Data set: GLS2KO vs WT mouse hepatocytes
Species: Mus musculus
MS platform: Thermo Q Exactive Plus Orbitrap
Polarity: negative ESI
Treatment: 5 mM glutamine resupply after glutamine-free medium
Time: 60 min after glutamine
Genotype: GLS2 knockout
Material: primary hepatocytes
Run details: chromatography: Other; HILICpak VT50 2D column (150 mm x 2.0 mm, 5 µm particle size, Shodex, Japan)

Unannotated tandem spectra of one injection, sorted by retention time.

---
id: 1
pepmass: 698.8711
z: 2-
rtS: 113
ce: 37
x: [54.0086, 70.6597, 70.6640, 79.4170, 90.0364, 97.1802, 100.4362, 112.9860, 248.9609, 306.2328, 316.9503, 357.8623, 1088.3303, 1104.0653, 1107.6145, 1273.3009]
i: [7.3, 17.8, 48.1, 6.5, 7.4, 8.9, 6.6, 100.0, 34.1, 7.9, 11.4, 8.6, 8.9, 11.6, 9.4, 8.4]

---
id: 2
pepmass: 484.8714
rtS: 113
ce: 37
x: [51.4269, 65.8692, 73.1723, 74.6988, 87.0876, 90.4967, 109.5681, 112.9857, 208.7202, 248.9606]
i: [6.9, 7.8, 7.0, 7.4, 8.1, 7.1, 7.0, 100.0, 6.9, 15.2]

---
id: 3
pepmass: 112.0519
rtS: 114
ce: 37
x: [55.1732, 112.0522]
i: [14.3, 100.0]

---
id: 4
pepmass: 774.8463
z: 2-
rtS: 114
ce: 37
x: [61.7379, 63.1389, 112.9858, 168.1714, 213.4133, 218.3658, 248.9613, 316.9496, 1373.7590]
i: [4.4, 4.9, 100.0, 4.7, 7.1, 5.0, 22.8, 21.7, 7.1]

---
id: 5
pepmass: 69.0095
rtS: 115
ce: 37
x: [56.8157, 59.3887, 61.2571]
i: [94.9, 100.0, 82.1]

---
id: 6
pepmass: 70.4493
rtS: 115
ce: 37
x: [56.1754]
i: [100.0]

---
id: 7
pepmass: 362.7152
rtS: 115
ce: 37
x: [54.9183, 126.9055, 248.9908, 362.7152]
i: [7.0, 100.0, 7.8, 79.4]

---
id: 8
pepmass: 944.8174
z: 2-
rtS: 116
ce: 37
x: [55.9426, 59.1016, 76.8496, 92.9478, 112.9860, 122.1846, 126.3276, 162.0811, 180.9739, 217.1900, 248.9614, 316.9495, 384.9382, 452.9249, 467.1674]
i: [3.4, 3.4, 3.7, 3.6, 100.0, 3.6, 3.5, 4.0, 6.2, 3.8, 41.8, 39.4, 16.7, 16.3, 4.8]

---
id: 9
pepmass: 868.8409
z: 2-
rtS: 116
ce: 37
x: [50.2043, 51.1267, 68.7252, 112.9860, 133.2701, 156.0023, 180.9736, 248.9611, 316.9497, 341.2449, 354.2754, 384.9374, 920.6221, 1175.7334, 1182.2783, 1301.9083, 1544.5494, 1550.8970]
i: [2.5, 2.7, 2.7, 100.0, 3.6, 2.8, 11.1, 27.9, 14.3, 3.1, 3.2, 4.6, 3.4, 3.1, 4.5, 3.7, 4.1, 3.5]

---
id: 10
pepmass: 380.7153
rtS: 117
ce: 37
x: [126.9054, 380.7154]
i: [100.0, 8.6]

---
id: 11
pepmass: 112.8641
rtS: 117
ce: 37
x: [69.7762, 70.1228, 70.8357, 84.9910, 94.9865, 97.3894, 101.7992, 103.2505]
i: [18.1, 18.2, 100.0, 72.5, 19.1, 35.6, 19.6, 19.7]

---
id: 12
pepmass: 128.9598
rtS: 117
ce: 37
x: [53.6618, 53.9723, 65.8903, 97.3899, 116.2762, 121.4298]
i: [41.9, 35.1, 41.3, 100.0, 43.2, 38.9]
